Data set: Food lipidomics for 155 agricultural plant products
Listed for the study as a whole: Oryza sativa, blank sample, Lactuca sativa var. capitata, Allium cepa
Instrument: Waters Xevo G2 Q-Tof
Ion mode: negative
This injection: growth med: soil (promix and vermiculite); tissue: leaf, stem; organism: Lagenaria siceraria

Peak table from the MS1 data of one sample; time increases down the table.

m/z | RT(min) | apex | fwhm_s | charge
697.480 | 9.58 | 4.6e2 | 1 | -
694.462 | 9.58 | 3.4e2 | 3 | -
320.718 | 9.58 | 3.3e2 | 2 | -
696.465 | 9.58 | 2.0e2 | 4 | -
670.453 | 9.58 | 5.9e2 | 6 | -
322.716 | 9.58 | 3.0e2 | 4 | -
243.900 | 9.59 | 2.6e2 | 2 | -
299.206 | 9.60 | 6.8e2 | 1 | -
692.444 | 9.60 | 3.3e2 | 2 | -
756.457 | 9.60 | 2.0e2 | 2 | -
320.717 | 9.61 | 3.8e2 | 3 | -
197.806 | 9.62 | 7.0e2 | 3 | -
257.821 | 9.62 | 2.4e2 | 3 | -
286.757 | 9.62 | 2.0e2 | 3 | -
938.548 | 9.62 | 6.7e2 | 5 | -
299.201 | 9.62 | 5.2e2 | 2 | -
255.824 | 9.62 | 3.4e2 | 1 | -
673.473 | 9.62 | 2.0e2 | 2 | -
695.468 | 9.63 | 6.4e2 | 5 | -
952.534 | 9.63 | 3.1e2 | 1 | -
144.925 | 9.63 | 2.7e2 | 2 | -
939.526 | 9.63 | 2.7e2 | 2 | -
144.881 | 9.64 | 5.2e2 | 3 | -
221.843 | 9.64 | 3.8e2 | 2 | -
732.451 | 9.64 | 2.8e2 | 4 | -
137.038 | 9.64 | 1.9e2 | 1 | -
255.827 | 9.64 | 2.5e2 | 2 | -
692.434 | 9.65 | 2.2e2 | 3 | -
672.471 | 9.65 | 3.8e2 | 5 | -
182.835 | 9.65 | 2.9e2 | 1 | -
142.883 | 9.66 | 3.4e2 | 2 | -
697.487 | 9.66 | 3.2e2 | 3 | -
199.806 | 9.66 | 2.5e2 | 7 | -
732.440 | 9.67 | 4.3e2 | 3 | -
219.841 | 9.67 | 3.3e2 | 3 | -
322.718 | 9.68 | 3.0e2 | 4 | -
148.053 | 9.69 | 2.8e2 | 3 | -
146.879 | 9.69 | 2.3e2 | 2 | -
134.034 | 9.70 | 2.9e2 | 1 | -
142.880 | 9.70 | 2.4e2 | 2 | -
257.823 | 9.70 | 1.9e2 | 2 | -
146.966 | 9.70 | 4.4e2 | 5 | -
124.050 | 9.70 | 4.3e2 | 2 | -
106.042 | 9.70 | 3.0e2 | 1 | -
123.057 | 9.70 | 2.7e2 | 2 | -
696.463 | 9.70 | 2.4e2 | 3 | -
195.811 | 9.71 | 6.0e2 | 9 | -
691.428 | 9.71 | 4.1e2 | 3 | -
672.479 | 9.71 | 3.7e2 | 2 | -
693.446 | 9.72 | 6.8e2 | 3 | -
695.463 | 9.72 | 5.0e2 | 3 | -
756.444 | 9.72 | 2.8e2 | 5 | -
180.840 | 9.72 | 7.6e2 | 6 | -
219.849 | 9.72 | 4.2e2 | 3 | -
148.050 | 9.73 | 3.0e2 | 3 | -
953.522 | 9.73 | 2.1e2 | 4 | -
939.550 | 9.73 | 2.7e2 | 4 | -
299.204 | 9.74 | 5.4e2 | 4 | -
951.517 | 9.74 | 4.1e2 | 4 | -
732.445 | 9.74 | 2.7e2 | 1 | -
187.944 | 9.74 | 2.1e2 | 3 | -
144.884 | 9.75 | 3.6e2 | 1 | -
485.285 | 9.75 | 2.1e2 | 4 | -
938.532 | 9.75 | 4.8e2 | 3 | -
320.717 | 9.75 | 3.9e2 | 6 | -
696.477 | 9.76 | 2.6e2 | 4 | -
163.064 | 9.76 | 2.0e2 | 2 | -
937.537 | 9.76 | 6.4e2 | 3 | -
243.901 | 9.78 | 1.9e2 | 5 | -
319.234 | 9.78 | 1.9e2 | 1 | -
187.943 | 9.78 | 1.9e2 | 1 | -
142.883 | 9.78 | 4.8e2 | 1 | -
694.447 | 9.78 | 3.6e2 | 3 | -
1004.832 | 9.79 | 2.3e2 | 4 | -
670.456 | 9.79 | 6.2e2 | 6 | -
939.548 | 9.79 | 2.5e2 | 2 | -
324.712 | 9.80 | 2.3e2 | 3 | -
691.429 | 9.81 | 4.7e2 | 4 | 1
733.460 | 9.81 | 2.4e2 | 3 | -
219.853 | 9.81 | 3.4e2 | 2 | -
732.459 | 9.81 | 2.8e2 | 2 | -
319.228 | 9.81 | 2.5e2 | 1 | -
734.455 | 9.81 | 3.6e2 | 1 | -
320.721 | 9.81 | 2.4e2 | 1 | -
695.463 | 9.82 | 4.9e2 | 3 | -
159.982 | 9.82 | 3.7e2 | 3 | -
134.036 | 9.82 | 2.2e2 | 2 | -
136.052 | 9.82 | 3.0e2 | 2 | -
146.967 | 9.83 | 3.6e2 | 1 | -
121.040 | 9.83 | 3.1e2 | 3 | -
430.632 | 9.84 | 2.0e2 | 3 | -
756.435 | 9.84 | 2.5e2 | 2 | -
110.043 | 9.84 | 2.4e2 | 2 | -
1003.855 | 9.84 | 5.3e2 | 2 | -
694.456 | 9.84 | 3.8e2 | 4 | -
101.933 | 9.84 | 1.9e2 | 2 | -
695.471 | 9.85 | 5.3e2 | 3 | -
692.429 | 9.85 | 4.7e2 | 2 | -
159.976 | 9.85 | 2.2e2 | 4 | -
691.440 | 9.85 | 5.0e2 | 2 | -
322.720 | 9.85 | 3.3e2 | 5 | -
286.756 | 9.86 | 2.8e2 | 3 | -
120.058 | 9.86 | 2.4e2 | 2 | -
672.473 | 9.86 | 3.9e2 | 4 | -
694.445 | 9.86 | 3.1e2 | 4 | -
300.210 | 9.86 | 2.3e2 | 3 | -
146.969 | 9.87 | 3.9e2 | 2 | -
199.807 | 9.88 | 4.3e2 | 2 | -
124.054 | 9.88 | 3.0e2 | 3 | -
320.720 | 9.88 | 5.7e2 | 3 | -
219.846 | 9.88 | 5.3e2 | 2 | -
107.025 | 9.88 | 2.3e2 | 2 | -
148.053 | 9.88 | 2.1e2 | 4 | -
754.440 | 9.88 | 3.2e2 | 2 | -
938.547 | 9.88 | 2.9e2 | 2 | -
695.458 | 9.89 | 4.3e2 | 3 | -
697.477 | 9.89 | 2.9e2 | 4 | -
124.049 | 9.89 | 2.3e2 | 2 | -
187.944 | 9.89 | 2.1e2 | 4 | -
691.439 | 9.90 | 4.5e2 | 2 | -
137.038 | 9.90 | 2.2e2 | 2 | -
693.452 | 9.90 | 6.5e2 | 11 | -
299.205 | 9.90 | 4.5e2 | 6 | -
123.058 | 9.90 | 2.2e2 | 2 | -
219.849 | 9.90 | 3.8e2 | 1 | -
951.512 | 9.90 | 2.2e2 | 3 | -
106.040 | 9.90 | 2.1e2 | 5 | -
199.808 | 9.91 | 3.7e2 | 2 | -
221.841 | 9.92 | 3.4e2 | 4 | -
696.464 | 9.93 | 2.5e2 | 3 | -
134.037 | 9.93 | 2.2e2 | 3 | -
134.900 | 9.94 | 2.3e2 | 1 | -
137.009 | 9.94 | 2.2e2 | 3 | -
122.034 | 9.94 | 2.1e2 | 3 | -
695.467 | 9.94 | 5.5e2 | 3 | -
732.458 | 9.95 | 3.1e2 | 2 | -
756.448 | 9.95 | 2.9e2 | 3 | -
142.885 | 9.95 | 2.8e2 | 1 | -
937.537 | 9.95 | 3.8e2 | 5 | -
112.997 | 9.95 | 3.2e2 | 1 | -
647.658 | 9.95 | 3.1e2 | 2 | -
299.201 | 9.96 | 6.5e2 | 4 | -
148.054 | 9.96 | 2.4e2 | 3 | -
123.059 | 9.97 | 2.7e2 | 5 | -
144.881 | 9.98 | 3.3e2 | 6 | -
121.042 | 9.98 | 2.3e2 | 5 | -
696.466 | 9.99 | 2.4e2 | 3 | -
691.439 | 9.99 | 6.4e2 | 4 | -
938.536 | 9.99 | 3.4e2 | 5 | 1
299.205 | 10.00 | 6.3e2 | 5 | -
322.715 | 10.00 | 3.6e2 | 6 | -
124.054 | 10.00 | 2.6e2 | 2 | -
221.844 | 10.00 | 2.5e2 | 3 | -
754.427 | 10.01 | 2.7e2 | 2 | -
187.941 | 10.01 | 2.1e2 | 3 | -
694.450 | 10.01 | 4.6e2 | 1 | -
672.470 | 10.01 | 2.6e2 | 2 | -
756.443 | 10.01 | 2.1e2 | 4 | -
134.895 | 10.01 | 2.0e2 | 3 | -
130.044 | 10.02 | 2.5e2 | 2 | -
195.812 | 10.02 | 6.1e2 | 12 | -
937.552 | 10.02 | 4.6e2 | 3 | -
727.399 | 10.02 | 2.6e2 | 1 | -
182.844 | 10.02 | 2.0e2 | 3 | -
670.454 | 10.03 | 5.4e2 | 5 | -
142.882 | 10.03 | 2.2e2 | 1 | -
732.442 | 10.03 | 2.8e2 | 2 | -
219.845 | 10.03 | 3.5e2 | 6 | -
134.035 | 10.03 | 2.0e2 | 3 | -
670.467 | 10.04 | 5.7e2 | 2 | -
320.711 | 10.04 | 5.2e2 | 2 | -
939.528 | 10.04 | 3.2e2 | 2 | -
324.717 | 10.04 | 2.1e2 | 2 | -
322.713 | 10.04 | 3.4e2 | 2 | -
691.450 | 10.05 | 4.6e2 | 3 | -
197.809 | 10.05 | 7.4e2 | 16 | -
243.902 | 10.05 | 2.1e2 | 2 | -
951.516 | 10.06 | 2.6e2 | 3 | -
953.525 | 10.06 | 2.4e2 | 3 | -
139.006 | 10.06 | 2.3e2 | 2 | -
148.058 | 10.06 | 2.3e2 | 1 | -
694.463 | 10.06 | 3.6e2 | 2 | -
734.457 | 10.06 | 2.9e2 | 3 | -
672.456 | 10.06 | 2.2e2 | 2 | -
320.720 | 10.08 | 4.2e2 | 2 | -
216.877 | 10.08 | 3.1e2 | 2 | -
107.026 | 10.08 | 2.4e2 | 2 | -
670.458 | 10.08 | 6.0e2 | 2 | -
221.847 | 10.08 | 2.0e2 | 2 | -
691.432 | 10.09 | 5.1e2 | 3 | 1
937.540 | 10.09 | 4.9e2 | 3 | 1
144.881 | 10.09 | 5.5e2 | 2 | -
199.805 | 10.10 | 4.5e2 | 1 | -
672.476 | 10.10 | 2.9e2 | 2 | -
243.898 | 10.10 | 2.1e2 | 2 | -
734.465 | 10.10 | 2.0e2 | 2 | -
697.481 | 10.11 | 4.0e2 | 1 | -
221.844 | 10.11 | 2.6e2 | 2 | -
231.933 | 10.11 | 1.9e2 | 3 | -
695.467 | 10.11 | 4.9e2 | 10 | -
